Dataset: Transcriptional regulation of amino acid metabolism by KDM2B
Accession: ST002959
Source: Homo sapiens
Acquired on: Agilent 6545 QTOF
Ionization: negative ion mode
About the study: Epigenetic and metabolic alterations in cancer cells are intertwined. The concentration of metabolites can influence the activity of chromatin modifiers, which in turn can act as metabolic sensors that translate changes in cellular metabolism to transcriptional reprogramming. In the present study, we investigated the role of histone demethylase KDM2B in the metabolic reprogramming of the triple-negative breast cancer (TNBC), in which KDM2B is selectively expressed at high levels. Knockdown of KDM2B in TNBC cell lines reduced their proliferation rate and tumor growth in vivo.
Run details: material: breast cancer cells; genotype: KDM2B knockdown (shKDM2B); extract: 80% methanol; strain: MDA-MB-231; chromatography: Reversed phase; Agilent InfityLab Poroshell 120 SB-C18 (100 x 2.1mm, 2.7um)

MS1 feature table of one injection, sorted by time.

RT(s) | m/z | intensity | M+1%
86 | 539.9941 | 8.4e4 | -
86 | 998.9658 | 6.4e4 | -
86 | 762.0775 | 6.1e4 | -
86 | 800.0285 | 6.1e4 | -
86 | 677.9637 | 4.1e4 | -
86 | 970.9928 | 3.8e4 | -
86 | 601.9022 | 3.3e4 | -
87 | 561.9772 | 2.2e5 | -
87 | 346.9767 | 1.4e5 | -
87 | 750.0573 | 1.3e5 | -
87 | 274.0253 | 9.4e4 | -
87 | 705.9558 | 9.3e4 | -
87 | 216.0191 | 8.9e4 | -
87 | 764.0513 | 8.9e4 | -
87 | 196.0276 | 8.2e4 | -
87 | 620.0011 | 8.1e4 | -
87 | 701.9850 | 6.5e4 | -
87 | 287.9947 | 6.3e4 | -
87 | 234.0299 | 4.3e4 | -
87 | 784.0604 | 3.5e4 | -
88 | 250.9285 | 2.9e5 | -
88 | 521.9587 | 2.6e5 | -
88 | 457.0501 | 2.5e5 | -
88 | 201.0010 | 2.3e5 | -
88 | 310.9317 | 2.1e5 | -
88 | 479.0330 | 2.1e5 | -
88 | 328.8723 | 1.7e5 | -
88 | 332.9133 | 1.4e5 | -
88 | 144.0289 | 1.3e5 | -
88 | 579.9156 | 1.1e5 | -
88 | 308.8873 | 9.4e4 | -
88 | 346.0209 | 8.2e4 | -
88 | 312.9291 | 7.9e4 | -
88 | 368.8903 | 7.7e4 | -
88 | 408.9769 | 7.6e4 | -
88 | 280.9422 | 7.0e4 | -
88 | 372.9322 | 6.6e4 | -
88 | 503.9589 | 6.5e4 | -
88 | 557.9363 | 5.2e4 | -
88 | 370.8878 | 5.1e4 | -
88 | 404.9991 | 5.1e4 | -
88 | 297.0704 | 4.5e4 | -
88 | 412.9986 | 4.3e4 | -
88 | 613.9300 | 3.8e4 | -
88 | 822.0103 | 3.5e4 | -
88 | 830.0245 | 3.5e4 | -
88 | 607.9114 | 3.2e5 | 13
88 | 421.0068 | 2.9e5 | -
88 | 391.0157 | 2.1e5 | -
88 | 438.9466 | 1.7e5 | -
88 | 235.0264 | 1.5e5 | -
88 | 440.9421 | 1.2e5 | -
88 | 498.9026 | 8.1e4 | -
88 | 496.9050 | 6.7e4 | -
88 | 126.0184 | 5.9e4 | -
88 | 344.0146 | 5.5e4 | -
88 | 485.1011 | 5.4e4 | -
88 | 558.9055 | 5.1e4 | -
88 | 504.9435 | 5.0e4 | -
88 | 169.9980 | 5.0e4 | -
88 | 617.9403 | 4.9e4 | -
88 | 852.0082 | 4.8e4 | -
88 | 446.7869 | 4.6e4 | -
88 | 637.8749 | 4.4e4 | -
88 | 648.9326 | 3.8e4 | -
88 | 481.1141 | 3.5e4 | -
88 | 489.1471 | 3.4e4 | -
88 | 554.8641 | 3.3e4 | -
89 | 269.9588 | 1.7e5 | -
89 | 587.9273 | 1.5e5 | -
89 | 244.0222 | 1.2e5 | -
89 | 249.9736 | 1.2e5 | -
89 | 162.0220 | 1.0e5 | -
89 | 302.0493 | 9.8e4 | -
89 | 309.9770 | 9.2e4 | -
89 | 581.9135 | 7.3e4 | -
89 | 305.9354 | 4.6e4 | -
89 | 725.8250 | 4.3e4 | -
89 | 785.8294 | 4.1e4 | -
89 | 544.9369 | 3.8e4 | -
89 | 307.9322 | 3.7e4 | -
90 | 206.0010 | 2.6e5 | -
90 | 330.8017 | 2.4e5 | -
90 | 195.8100 | 2.3e5 | -
90 | 274.8874 | 2.2e5 | -
90 | 261.9633 | 1.8e5 | -
90 | 98.0233 | 1.7e5 | -
90 | 266.0050 | 1.6e5 | -
90 | 199.8043 | 1.6e5 | -
90 | 665.8715 | 1.3e5 | 18
90 | 263.9603 | 1.2e5 | -
90 | 214.0325 | 1.2e5 | -
90 | 104.0338 | 9.3e4 | -
90 | 390.7572 | 8.9e4 | -
90 | 384.7178 | 8.5e4 | -
90 | 327.9173 | 8.0e4 | -
90 | 182.0215 | 7.3e4 | -
90 | 319.9223 | 7.3e4 | -
90 | 321.9189 | 7.3e4 | -
90 | 543.9425 | 7.0e4 | -
90 | 284.7747 | 6.7e4 | -
90 | 211.9992 | 6.5e4 | -
90 | 379.8773 | 5.7e4 | -
90 | 329.9148 | 5.7e4 | -
90 | 258.0053 | 5.4e4 | -
90 | 346.8174 | 5.4e4 | -
90 | 271.9558 | 5.3e4 | -
90 | 538.9621 | 5.1e4 | -
90 | 444.6739 | 4.8e4 | -
90 | 723.8292 | 4.6e4 | -
90 | 331.9590 | 4.3e4 | -
90 | 502.6341 | 4.1e4 | -
90 | 408.7448 | 3.8e4 | -
90 | 205.8391 | 3.7e4 | -
90 | 450.7603 | 3.7e4 | -
90 | 468.7010 | 3.6e4 | -
90 | 251.9888 | 3.5e4 | -
90 | 377.8802 | 3.5e4 | -
90 | 500.6356 | 3.5e4 | -
90 | 387.8735 | 3.4e4 | -
90 | 198.9172 | 2.3e5 | -
90 | 587.0301 | 2.0e5 | 18
90 | 326.7598 | 1.9e5 | -
90 | 328.8036 | 1.7e5 | -
90 | 388.7592 | 1.4e5 | -
90 | 288.8589 | 1.4e5 | -
90 | 230.8993 | 1.1e5 | -
90 | 386.7622 | 8.4e4 | -
90 | 364.8778 | 7.3e4 | -
90 | 727.8696 | 6.9e4 | -
90 | 392.8021 | 6.5e4 | -
90 | 442.6775 | 6.3e4 | -
90 | 314.8354 | 6.1e4 | -
90 | 354.8490 | 4.9e4 | -
90 | 410.7432 | 4.8e4 | -
90 | 446.7175 | 4.8e4 | -
90 | 356.8462 | 4.8e4 | -
90 | 230.0472 | 4.8e4 | -
90 | 302.8563 | 4.6e4 | -
90 | 122.0234 | 4.4e4 | -
90 | 382.7215 | 4.3e4 | -
90 | 540.8950 | 3.8e4 | -
90 | 432.8654 | 3.8e4 | -
90 | 412.7394 | 3.4e4 | -
90 | 380.0159 | 3.4e4 | -
90 | 290.0884 | 3.3e4 | -
91 | 228.9023 | 1.9e5 | -
91 | 155.0450 | 1.8e5 | -
91 | 241.0051 | 1.8e5 | -
91 | 217.0292 | 1.4e5 | -
91 | 262.9877 | 1.4e5 | -
91 | 296.8895 | 1.1e5 | -
91 | 334.8430 | 7.2e4 | -
91 | 316.9475 | 6.6e4 | -
91 | 243.0022 | 6.5e4 | -
91 | 290.9033 | 5.1e4 | -
91 | 350.7860 | 5.1e4 | -
91 | 374.9071 | 5.1e4 | -
91 | 390.1151 | 4.8e4 | -
91 | 308.9161 | 4.7e4 | -
91 | 131.0336 | 4.6e4 | -
91 | 366.8746 | 4.6e4 | -
91 | 344.8198 | 4.2e4 | -
91 | 303.0060 | 3.8e4 | -
91 | 359.1683 | 3.5e4 | -
92 | 162.8379 | 3.2e5 | -
92 | 231.0983 | 2.7e5 | 11
92 | 134.9420 | 2.5e5 | -
92 | 238.9311 | 2.0e5 | -
92 | 140.9116 | 1.7e5 | -
92 | 424.9774 | 1.5e5 | -
92 | 286.8612 | 1.5e5 | -
92 | 506.1561 | 1.3e5 | 22
92 | 306.9187 | 1.3e5 | -
92 | 175.0408 | 1.3e5 | -
92 | 232.9440 | 1.1e5 | -
92 | 298.8877 | 9.9e4 | -
92 | 164.8350 | 9.0e4 | -
92 | 98.9543 | 8.7e4 | -
92 | 250.8606 | 8.2e4 | -
92 | 244.8977 | 8.1e4 | -
92 | 296.0435 | 7.8e4 | -
92 | 170.8321 | 7.2e4 | -
92 | 238.0847 | 5.7e4 | -
92 | 178.0167 | 5.5e4 | -
92 | 254.9262 | 5.1e4 | -
92 | 100.0072 | 4.7e4 | -
92 | 289.0579 | 4.7e4 | -
92 | 298.0405 | 4.4e4 | -
92 | 168.8351 | 4.0e4 | -
92 | 528.1380 | 3.6e4 | -
92 | 801.9326 | 3.6e4 | -
92 | 384.9346 | 3.4e4 | -
92 | 167.9305 | 3.3e4 | -
92 | 274.0618 | 3.3e4 | -
93 | 224.9540 | 2.9e5 | -
93 | 320.0921 | 1.8e5 | -
93 | 497.1031 | 1.5e5 | 24
93 | 194.0579 | 1.4e5 | -
93 | 264.9731 | 1.4e5 | -
